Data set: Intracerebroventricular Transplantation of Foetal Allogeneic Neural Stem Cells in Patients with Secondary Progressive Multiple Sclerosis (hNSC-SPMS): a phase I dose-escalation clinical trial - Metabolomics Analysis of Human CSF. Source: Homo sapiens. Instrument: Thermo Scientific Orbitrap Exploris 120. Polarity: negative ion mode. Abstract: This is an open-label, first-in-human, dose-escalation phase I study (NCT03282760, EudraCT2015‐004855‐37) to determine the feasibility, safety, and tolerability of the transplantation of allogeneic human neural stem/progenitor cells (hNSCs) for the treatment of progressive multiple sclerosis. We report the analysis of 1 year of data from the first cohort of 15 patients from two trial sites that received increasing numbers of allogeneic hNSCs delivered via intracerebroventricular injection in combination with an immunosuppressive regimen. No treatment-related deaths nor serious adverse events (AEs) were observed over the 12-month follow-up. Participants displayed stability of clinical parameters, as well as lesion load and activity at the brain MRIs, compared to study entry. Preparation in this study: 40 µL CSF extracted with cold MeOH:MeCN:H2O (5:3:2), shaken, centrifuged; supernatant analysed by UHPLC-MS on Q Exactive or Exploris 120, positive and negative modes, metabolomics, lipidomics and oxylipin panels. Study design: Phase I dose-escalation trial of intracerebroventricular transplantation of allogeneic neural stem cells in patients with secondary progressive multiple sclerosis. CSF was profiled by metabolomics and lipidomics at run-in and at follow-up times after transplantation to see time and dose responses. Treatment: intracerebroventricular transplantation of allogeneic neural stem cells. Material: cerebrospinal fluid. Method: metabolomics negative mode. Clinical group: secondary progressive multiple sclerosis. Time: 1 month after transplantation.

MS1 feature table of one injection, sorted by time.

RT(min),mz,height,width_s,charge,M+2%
3.38,112.9860,1.2e6,2,-,-
3.38,509.3619,1.1e6,4,1,-
3.38,951.1250,1.1e6,4,-,-
3.38,821.1166,6.8e5,2,-,-
3.38,822.1661,2.2e5,1,1,56
3.38,587.3393,2.1e5,3,-,-
3.38,731.0666,1.4e5,3,1,54
3.38,589.3365,1.4e5,3,-,-
3.38,285.0832,1.3e5,6,-,-
3.38,725.1432,9.2e4,4,-,-
3.38,241.0390,8.7e4,2,-,-
3.38,524.0804,6.9e4,3,-,-
3.38,795.1474,9.6e5,2,1,84
3.38,857.0931,6.7e5,1,1,79
3.38,135.8948,6.7e5,2,-,-
3.38,822.1171,6.0e5,2,1,36
3.38,954.1244,4.8e5,4,1,-
3.38,99.9257,4.6e5,2,-,-
3.38,132.9002,3.7e5,2,-,-
3.38,371.0658,2.4e5,2,-,-
3.38,877.1056,1.5e5,1,1,-
3.38,134.0472,1.2e5,3,-,-
3.39,595.1560,1.2e5,2,-,-
3.39,884.1122,9.4e4,1,-,-
3.39,631.0785,1.2e5,2,-,-
3.39,799.1229,9.8e4,2,-,-
3.39,299.0808,8.3e4,5,-,-
3.40,746.1685,4.5e5,2,-,-
3.40,748.1661,2.2e5,3,-,-
3.40,670.1211,1.3e5,3,1,-
3.40,735.1441,6.8e4,2,-,-
3.40,953.1240,8.0e5,4,-,-
3.40,952.1255,8.0e5,4,-,-
3.40,611.1330,2.3e5,4,1,-
3.40,956.1219,1.1e5,4,-,-
3.40,449.0435,9.2e4,2,-,-
3.40,701.5128,8.9e4,14,-,-
3.40,653.0738,6.4e4,2,-,-
3.40,926.5220,6.3e4,4,-,-
3.41,391.3146,1.6e5,2,-,-
3.41,790.1452,6.6e4,4,-,-
3.41,93.0204,1.2e5,2,-,-
3.41,949.1313,8.9e4,3,-,-
3.41,801.1076,7.1e4,2,-,-
3.42,136.8632,2.3e5,3,-,-
3.42,269.2486,2.1e5,3,-,-
3.42,864.0732,4.0e5,3,1,23
3.42,655.0853,1.2e5,4,-,-
3.42,366.2499,8.5e4,8,-,-
3.43,861.0749,1.2e6,3,1,59
3.43,653.0880,1.6e5,3,-,-
3.43,873.1073,1.3e5,4,-,-
3.43,654.0878,1.1e5,3,-,-
3.43,93.0206,1.1e5,3,-,-
3.43,66.0098,1.1e5,5,-,-
3.43,116.9456,6.5e4,5,-,-
3.44,835.1319,1.3e5,4,-,-
3.44,786.1087,2.1e5,3,1,-
3.44,874.1067,1.2e5,2,-,-
3.44,126.9359,8.9e4,3,-,-
3.44,98.9491,8.2e4,6,-,-
3.44,740.1216,7.9e4,2,-,-
3.45,803.1060,1.1e6,4,1,61
3.45,611.0966,2.4e5,2,1,22
3.45,871.1090,2.2e5,3,1,-
3.45,653.0893,1.1e5,2,-,-
3.45,837.1307,8.3e4,4,-,-
3.45,877.1461,6.9e4,3,-,-
3.45,898.1531,1.5e5,5,-,-
3.45,118.0159,1.1e5,14,-,-
3.45,836.1320,8.9e4,4,-,-
3.45,158.9119,7.9e4,11,-,-
3.45,110.9758,6.9e4,4,-,-
3.46,99.9257,5.2e5,6,-,-
3.46,555.0801,2.2e5,2,1,73
3.46,447.0639,2.1e5,2,1,-
3.46,737.1234,2.1e5,2,1,79
3.46,647.1099,8.8e4,8,1,-
3.46,519.1036,8.2e5,2,1,27
3.46,579.1247,5.1e5,2,1,28
3.46,565.1090,3.1e5,2,1,27
3.46,821.1162,3.0e5,2,-,-
3.46,475.1317,1.3e5,2,1,-
3.46,511.1081,6.7e4,1,-,-
3.46,145.0268,6.3e4,4,-,-
3.46,126.9050,5.8e5,1,-,-
3.46,857.0930,3.2e5,2,1,82
3.46,180.0336,1.4e5,11,-,-
3.46,403.0921,1.3e5,1,-,-
3.47,365.2464,3.2e5,16,-,-
3.47,136.8632,2.1e5,1,-,-
3.47,314.0825,1.4e5,7,-,-
3.47,309.1741,9.3e4,11,-,-
3.47,707.0944,8.9e4,1,-,-
3.47,649.1076,6.4e4,7,-,-
3.47,631.0787,6.3e4,2,-,-
3.47,795.1471,1.0e6,2,1,80
3.47,805.1763,2.0e5,2,1,52
3.47,822.1667,1.9e5,2,-,-
3.47,823.1663,1.7e5,2,1,-
3.47,877.1057,1.4e5,2,1,57
3.47,241.0390,7.0e4,2,-,-
3.47,242.0561,6.4e4,5,-,-
3.48,140.9861,9.0e4,16,-,-
3.48,372.0655,7.3e4,4,-,-
3.48,93.0206,1.1e5,2,-,-
3.48,418.3440,8.0e4,11,-,-
3.49,129.0557,9.4e4,7,-,-
3.49,747.1682,7.1e4,3,-,-
3.49,115.9495,6.7e4,12,-,-
3.49,423.0740,1.3e5,16,-,-
3.50,483.0948,8.2e4,1,-,-
3.50,240.0772,6.4e4,10,-,-
3.50,248.0799,3.2e5,18,-,-
3.50,745.1178,1.2e5,4,1,39
3.50,481.0979,1.2e5,2,-,-
3.50,781.0939,1.0e5,2,1,93
3.50,300.0259,9.2e4,4,-,-
3.50,306.1964,8.0e4,4,-,-
3.50,299.0264,3.6e5,4,-,-
3.50,371.0659,2.8e5,4,-,-
3.50,291.2000,9.4e4,5,-,-
3.50,425.0711,8.2e4,13,-,-
3.50,255.0878,6.7e4,5,-,-
3.51,393.2961,8.9e4,9,-,-
3.51,505.0516,7.8e4,4,-,-
3.51,896.1546,8.1e5,7,1,-
3.51,956.1513,3.4e5,4,1,73
3.51,500.0897,2.1e5,16,-,-
3.51,721.1280,8.2e4,2,-,-
3.51,524.1118,8.2e4,11,-,-
3.51,116.9511,7.4e4,5,-,-
3.52,497.0928,1.2e6,17,1,-
3.52,935.1273,1.3e5,7,-,-
3.52,755.2396,1.1e5,4,-,-
3.52,248.5817,1.1e5,4,-,-
3.52,875.1446,1.0e5,3,1,54
3.52,945.1822,9.0e4,4,-,-
3.52,899.1524,8.0e4,6,-,-
3.52,818.1585,7.8e4,8,1,-
3.52,631.1145,7.1e4,5,-,-
3.52,353.2000,6.3e4,12,-,-
3.52,705.0972,1.1e5,2,1,92
3.52,160.9115,7.8e4,14,-,-
3.53,112.9881,1.5e5,6,-,-
3.53,879.0850,3.1e5,2,1,66
3.53,373.0452,2.5e5,3,1,21
3.53,650.1252,7.8e4,7,-,-
3.54,126.9050,6.6e5,6,-,-
3.54,297.1530,4.0e5,11,1,-
3.54,761.1496,3.6e5,2,1,48
3.54,824.1453,2.8e5,2,1,50
3.54,283.0315,2.1e5,2,-,-
3.54,817.1577,1.1e5,8,-,-
3.54,443.2422,9.0e4,11,-,-
3.54,284.2677,7.8e4,6,-,-
3.54,225.0077,7.3e4,7,-,-
3.54,135.9451,7.0e4,3,-,-
3.54,266.1513,7.0e4,7,-,-
3.54,803.1601,4.9e5,3,1,46
3.54,391.3060,3.7e5,12,-,-
3.54,789.1449,1.8e5,4,1,58
3.54,943.1833,8.9e4,7,-,-
3.54,944.1845,8.8e4,5,-,-
3.55,91.0221,3.3e5,2,-,-
3.55,485.2711,9.4e4,5,-,-
3.55,138.8602,8.2e4,11,-,-
3.55,133.9917,7.2e4,3,-,-
3.55,501.0868,1.1e5,9,-,-
3.55,146.0346,7.4e4,3,-,-
3.55,116.9043,7.1e4,8,-,-
3.55,179.0350,6.9e4,9,-,-
3.55,103.0401,6.7e4,11,-,-
3.55,110.9759,6.4e4,5,-,-
3.56,134.8661,4.2e5,14,-,-
3.56,326.1878,1.6e5,10,-,-
3.56,845.6102,9.7e4,4,-,-
3.56,261.9846,8.3e4,8,-,-
3.56,279.1636,8.0e4,12,-,-
3.56,341.1740,1.1e6,8,1,41
3.56,499.0895,6.0e5,17,-,-
3.56,795.1470,5.0e5,3,-,-
3.56,160.9375,3.8e5,3,-,-
3.56,669.1204,3.5e5,3,1,32
3.56,417.3405,2.3e5,10,-,-
3.56,377.2903,1.5e5,11,-,-
3.56,293.1793,1.3e5,8,-,-
3.56,759.1700,1.3e5,2,1,35
3.56,579.0704,1.1e5,4,1,-
3.56,536.3808,1.1e5,7,-,-
3.56,306.2011,9.8e4,9,-,-
3.56,307.1945,8.1e4,6,-,-
3.56,877.5091,8.0e4,3,-,-
3.56,677.5494,7.2e4,7,1,-
3.56,569.3286,6.8e4,9,-,-
3.56,108.4233,6.3e4,2,-,-
3.57,797.1453,3.4e5,3,1,33
3.57,161.9136,1.5e5,9,-,-
3.57,822.1669,1.1e5,1,1,-
3.57,841.0803,8.7e4,2,-,-
